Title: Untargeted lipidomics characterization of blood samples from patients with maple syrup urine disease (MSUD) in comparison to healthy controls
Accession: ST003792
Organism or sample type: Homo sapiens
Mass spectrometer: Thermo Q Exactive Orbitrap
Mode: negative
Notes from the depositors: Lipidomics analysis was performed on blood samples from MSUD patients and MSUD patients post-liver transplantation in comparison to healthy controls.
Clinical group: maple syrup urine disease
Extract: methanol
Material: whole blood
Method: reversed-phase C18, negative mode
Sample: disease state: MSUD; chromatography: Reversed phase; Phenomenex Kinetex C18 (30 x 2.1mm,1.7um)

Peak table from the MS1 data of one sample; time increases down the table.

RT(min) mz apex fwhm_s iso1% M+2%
3.57 690.6414 4.0e5 2 49 -
3.57 938.7215 2.3e5 7 58 -
3.57 788.6385 2.2e5 4 - -
3.58 901.7384 1.2e7 3 57 16
3.58 694.6359 4.1e6 4 48 13
3.58 720.6515 1.3e6 4 50 -
3.58 724.6469 1.2e6 8 - -
3.58 877.6882 9.6e5 9 47 36
3.58 726.6623 8.6e5 3 58 -
3.58 664.6249 6.5e5 3 39 -
3.58 930.7171 6.2e5 3 64 14
3.58 697.6110 5.6e5 5 - -
3.58 904.7102 5.0e5 4 69 26
3.58 634.6141 4.5e5 5 - -
3.58 983.7420 3.4e5 4 72 -
3.58 827.6989 2.8e5 6 55 -
3.58 700.6020 2.1e5 3 - -
3.60 670.5920 5.0e5 3 - -
3.61 708.6514 3.7e7 4 50 13
3.61 711.6265 5.2e6 3 45 -
3.61 734.6671 3.5e6 4 52 -
3.61 648.6298 3.2e6 4 47 -
3.61 808.6130 7.1e5 4 64 16
3.61 738.6662 4.2e5 3 - -
3.61 674.6450 3.4e5 4 - -
3.61 790.6539 2.0e5 4 - -
3.61 904.8708 1.9e5 4 53 -
3.63 684.6077 5.1e6 3 49 35
3.63 692.6569 1.9e6 3 52 -
3.63 666.6409 5.9e5 4 47 -
3.63 960.8061 2.2e5 4 56 -
3.63 974.8219 1.9e5 4 72 -
3.64 722.6675 1.6e6 4 51 20
3.64 916.7370 3.6e5 5 - -
3.64 714.6422 2.7e5 5 - -
3.64 718.6722 1.9e5 3 59 -
3.65 932.7312 5.6e5 3 60 20
3.65 958.7476 3.8e5 4 63 -
3.65 698.6232 3.3e5 3 51 -
3.65 680.6567 1.9e5 4 42 -
3.67 736.6834 2.8e6 3 48 19
3.67 739.6584 5.1e5 3 55 21
3.67 676.6614 2.1e5 3 47 20
3.69 694.6727 2.7e6 3 48 13
3.69 720.6885 2.6e5 2 57 -
3.69 670.6288 2.2e5 2 44 -
3.71 701.5949 1.5e6 15 - -
3.71 703.5988 2.7e5 13 22 -
3.71 641.5731 2.1e5 11 46 -
3.73 722.7038 2.1e5 3 50 13
3.76 134.8934 2.0e5 16 - -
3.78 715.6108 5.4e5 11 - -
3.81 716.6136 3.1e5 12 - -
3.81 913.7068 2.0e5 3 85 -
3.83 889.7068 6.2e5 3 66 46
3.84 916.7259 4.4e5 2 - -
3.84 915.7215 4.2e5 3 - -
3.84 785.6709 3.1e5 16 63 26
3.85 942.7409 2.2e5 4 62 -
3.86 865.7072 2.2e5 3 56 37
3.86 941.7350 2.1e5 3 - -
3.87 891.7226 1.1e6 3 72 50
3.87 918.7415 6.4e5 3 - -
3.87 915.7663 5.0e5 3 62 -
3.88 917.7368 6.1e5 3 - -
3.88 941.7821 2.8e5 3 64 -
3.88 944.7559 2.0e5 4 62 -
3.88 920.7431 1.9e5 2 - -
3.89 340.2035 7.8e5 63 - -
3.90 311.1690 5.9e6 64 19 2
3.90 325.1846 5.9e6 64 20 2
3.90 917.7820 6.6e5 2 55 -
3.90 265.1481 5.9e5 65 - -
3.90 674.1840 2.0e5 28 37 -
3.90 867.7227 1.9e5 2 54 39
3.90 239.0775 1.9e5 14 - -
3.91 297.1531 1.9e6 64 17 -
3.91 893.7381 1.1e6 3 63 47
3.91 920.7572 6.0e5 3 67 30
3.91 943.7979 3.0e5 3 60 -
3.91 184.0971 3.0e5 69 11 -
3.91 146.9648 2.5e5 10 - -
3.92 919.7484 6.1e5 6 - -
3.92 365.2187 3.2e5 72 - -
3.94 327.1804 2.6e5 64 - -
3.95 313.1649 2.8e5 63 21 -
3.97 293.1796 2.1e5 64 - -
3.99 339.2001 3.9e6 63 - -
3.99 390.3129 1.0e6 52 - -
3.99 284.2678 9.6e5 68 - -
3.99 305.1976 6.7e5 75 - -
3.99 209.9486 2.8e5 47 - -
4.01 389.3097 4.1e6 56 - -
4.01 158.9745 1.0e6 71 4 -
4.01 134.8934 2.3e5 24 - -
4.61 321.0830 1.9e5 45 - -
4.71 235.9736 5.5e5 74 - -
4.72 217.0029 2.0e6 4 7 1
4.72 146.9650 2.1e5 4 - -
4.73 201.0251 1.6e6 4 11 15
4.73 234.9758 1.1e6 6 6 38
4.75 223.0200 3.5e5 3 6 -
4.75 305.0237 3.2e5 3 8 -
4.75 141.0158 3.5e6 7 5 1
4.75 387.0270 2.4e5 4 11 -
4.75 329.2885 2.2e5 72 - -
4.79 482.2549 2.3e5 5 52 -
4.84 810.5301 3.9e5 6 48 -
4.84 788.5458 1.9e5 6 44 13
